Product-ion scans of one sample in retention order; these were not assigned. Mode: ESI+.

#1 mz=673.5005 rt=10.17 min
109.062 5
125.134 5
135.119 4
138.130 4
163.059 4
165.183 4
334.342 5
335.219 14
339.287 7
353.259 4
391.244 8
489.401 6
493.397 5
533.449 4
563.390 6
618.529 5
671.479 6
673.500 100

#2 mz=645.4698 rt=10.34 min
99.075 7
149.130 6
171.104 7
210.760 7
250.247 7
264.266 11
265.275 9
271.203 6
293.203 8
313.270 13
315.266 8
327.219 8
333.204 18
335.210 8
389.231 15
468.393 7
643.544 7
645.468 100

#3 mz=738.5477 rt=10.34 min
87.042 2
91.051 2
101.096 3
120.962 6
134.936 2
155.176 2
184.073 13
185.075 3
542.485 3
558.490 3
578.519 3
597.481 2
599.496 3
600.505 3
671.496 3
683.484 4
734.562 2
738.548 100

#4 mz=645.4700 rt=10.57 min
107.087 11
109.098 16
111.120 16
141.133 12
265.084 11
265.265 11
313.274 19
331.184 18
333.205 16
353.266 12
389.323 13
390.241 11
469.347 11
524.421 14
642.460 14
642.504 16
643.455 38
645.473 100

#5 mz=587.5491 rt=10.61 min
101.058 10
121.096 10
136.050 10
184.072 8
254.165 8
309.313 8
327.252 11
341.281 12
353.401 10
403.259 8
458.301 9
459.340 8
502.316 11
534.933 9
545.363 16
584.615 19
585.602 9
587.549 100

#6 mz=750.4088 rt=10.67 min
101.082 15
164.010 24
168.134 16
176.994 15
184.071 100
289.165 15
361.273 22
386.273 17
463.216 15
605.547 21
606.558 16
611.542 15
709.376 92
710.380 59
711.378 56
712.388 16
747.609 15
748.505 22

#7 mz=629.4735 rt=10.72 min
99.081 16
131.087 14
177.166 12
227.192 13
243.231 12
250.918 14
260.158 13
275.158 12
311.329 17
317.097 12
319.719 13
320.224 13
347.213 12
370.256 13
389.224 13
591.472 12
626.646 12
629.475 100

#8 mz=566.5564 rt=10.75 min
173.127 12
179.065 13
264.268 100
265.270 26
281.295 11
282.278 49
283.283 20
284.288 18
292.228 13
300.310 17
310.309 28
311.313 22
324.266 12
327.346 16
328.343 13
548.534 17
564.336 16
564.523 17

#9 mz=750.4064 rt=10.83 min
117.091 3
124.085 3
175.124 3
184.072 18
361.271 4
451.342 3
453.370 3
605.548 3
709.378 100
710.385 47
711.382 66
711.457 4
712.379 13
713.388 6

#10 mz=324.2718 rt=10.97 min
49.000 10
99.015 16
112.022 24
113.031 10
118.042 10
126.041 13
136.089 8
141.057 10
147.013 11
154.066 9
170.104 10
176.159 9
233.901 7
241.140 8
243.191 9
255.104 8
309.005 10
324.273 100

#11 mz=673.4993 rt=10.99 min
48.996 12
87.044 12
109.099 14
132.100 12
166.094 11
167.051 13
176.061 12
184.072 19
293.218 11
333.207 11
334.206 11
335.220 17
344.360 15
389.219 15
642.339 11
670.566 11
671.583 15
673.499 100

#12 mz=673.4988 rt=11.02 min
95.055 11
98.982 16
119.081 13
132.068 13
153.125 13
234.156 11
281.135 11
311.227 14
333.205 23
336.219 11
351.277 11
354.230 11
392.249 12
439.209 14
565.862 11
617.515 12
670.572 19
673.501 100

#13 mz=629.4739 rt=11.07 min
90.063 7
151.120 6
175.131 6
243.237 6
265.180 5
277.213 12
295.281 5
315.269 6
317.209 19
373.235 6
429.082 6
447.298 6
479.228 6
542.577 6
616.630 8
627.523 6
627.871 7
629.473 100

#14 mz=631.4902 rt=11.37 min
105.068 8
131.037 8
165.159 8
181.154 8
185.130 8
233.175 7
273.180 8
293.210 8
313.273 12
319.227 15
320.218 8
405.197 7
560.502 8
615.620 8
616.631 11
618.088 7
629.761 8
631.490 100

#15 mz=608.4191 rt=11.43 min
83.084 13
97.081 15
139.160 14
142.121 16
159.098 11
166.099 19
266.288 11
282.316 11
371.361 13
405.976 13
565.279 15
565.296 16
591.489 29
592.495 15
595.946 11
605.403 15
606.552 11
608.423 100

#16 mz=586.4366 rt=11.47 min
121.093 6
216.922 6
308.145 8
362.188 11
363.182 7
394.424 6
418.250 35
419.253 15
474.313 100
475.313 17
476.317 6
529.360 6
530.376 33
531.381 19
532.375 6
584.467 6
584.631 11
586.440 14

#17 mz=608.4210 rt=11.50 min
119.083 12
126.897 12
139.890 11
159.116 12
218.917 11
279.237 12
282.316 16
283.312 11
310.305 20
353.265 12
368.975 12
520.579 12
605.473 13
605.582 12
606.484 12
606.495 18
606.550 23
608.414 100

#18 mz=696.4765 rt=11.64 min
117.089 18
149.093 23
223.064 16
294.237 18
359.209 17
421.214 25
455.191 47
476.296 16
511.261 43
512.267 29
567.320 63
568.328 39
569.313 16
623.389 100
624.393 53
625.388 18
645.365 17
694.633 78

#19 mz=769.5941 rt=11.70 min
120.965 23
131.071 18
164.007 30
166.017 20
184.071 41
194.152 22
229.143 19
371.109 24
385.163 23
475.338 18
495.360 20
513.385 19
563.534 18
577.522 25
578.527 21
627.527 18
629.532 20
769.594 100

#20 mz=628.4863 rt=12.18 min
115.076 10
168.039 13
218.927 7
221.133 9
244.738 7
330.254 8
357.291 8
492.934 9
558.478 7
560.504 100
560.613 9
561.442 9
561.508 48
562.515 12
575.508 8
582.477 8
625.405 8
626.638 17

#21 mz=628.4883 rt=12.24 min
115.074 4
123.097 4
133.105 4
191.175 3
225.054 4
257.296 4
263.237 4
313.280 9
337.276 4
341.298 4
392.112 4
413.279 4
560.501 100
561.506 32
562.506 10
575.505 4
593.514 5
626.603 4

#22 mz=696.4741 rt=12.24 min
137.125 5
147.117 6
175.132 6
265.265 5
307.828 7
369.360 8
396.762 5
457.280 6
477.307 6
516.393 6
560.500 100
560.645 6
561.219 6
561.502 42
562.512 9
662.630 8
693.624 7
694.626 16

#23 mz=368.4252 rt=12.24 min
162.053 15
177.166 8
206.088 14
212.133 10
213.116 9
216.089 10
228.142 8
233.117 13
264.155 11
267.266 12
310.110 10
311.287 10
322.854 10
324.329 51
325.330 14
325.367 10
366.209 12
368.424 100

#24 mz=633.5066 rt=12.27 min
118.094 17
169.100 14
188.093 15
189.847 19
199.128 13
263.235 13
265.274 15
268.294 14
320.672 13
321.246 13
519.493 15
529.526 14
542.504 13
561.504 33
562.506 38
563.520 15
616.666 15
633.506 100

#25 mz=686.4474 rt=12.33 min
133.084 12
199.159 13
200.235 11
216.923 13
257.258 13
264.265 13
267.224 13
309.323 12
333.662 12
336.361 12
369.343 13
402.377 13
425.984 12
515.576 13
560.500 100
561.504 54
562.511 27
575.322 14

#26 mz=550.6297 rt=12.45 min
106.079 12
132.995 11
166.918 8
181.123 11
185.125 9
195.126 10
255.117 8
260.114 8
284.295 9
295.306 9
298.355 8
310.296 8
391.121 10
485.933 8
493.274 8
534.516 8
548.495 9
550.633 100

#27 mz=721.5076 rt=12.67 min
184.071 15
184.101 5
292.239 6
361.269 7
495.311 6
496.273 7
542.499 7
551.328 10
578.515 7
607.384 15
608.380 6
663.452 13
664.461 10
685.435 100
685.709 6
686.443 14
686.492 5
721.512 7

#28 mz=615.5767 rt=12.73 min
99.075 10
113.129 11
119.046 10
169.897 12
176.059 11
184.884 10
261.137 15
313.281 13
339.332 11
353.001 11
458.957 14
496.457 10
560.499 12
578.549 14
612.429 12
613.339 12
613.549 13
615.581 100

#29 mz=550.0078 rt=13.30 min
113.963 34
115.957 100
130.928 38
133.971 34
186.948 32
210.974 37
214.915 65
230.888 32
296.930 34
300.010 33
422.806 33
434.788 32
463.113 32
473.286 32
487.155 38
487.247 41
503.916 32
526.990 32

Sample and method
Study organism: Homo sapiens
Acquired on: maXis
Preparation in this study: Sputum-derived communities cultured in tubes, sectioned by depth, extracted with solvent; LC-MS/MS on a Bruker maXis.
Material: sputum culture section
Treatment: tobramycin
Dataset: 3D WinCF Tubes
Tags: cystic fibrosis
Repository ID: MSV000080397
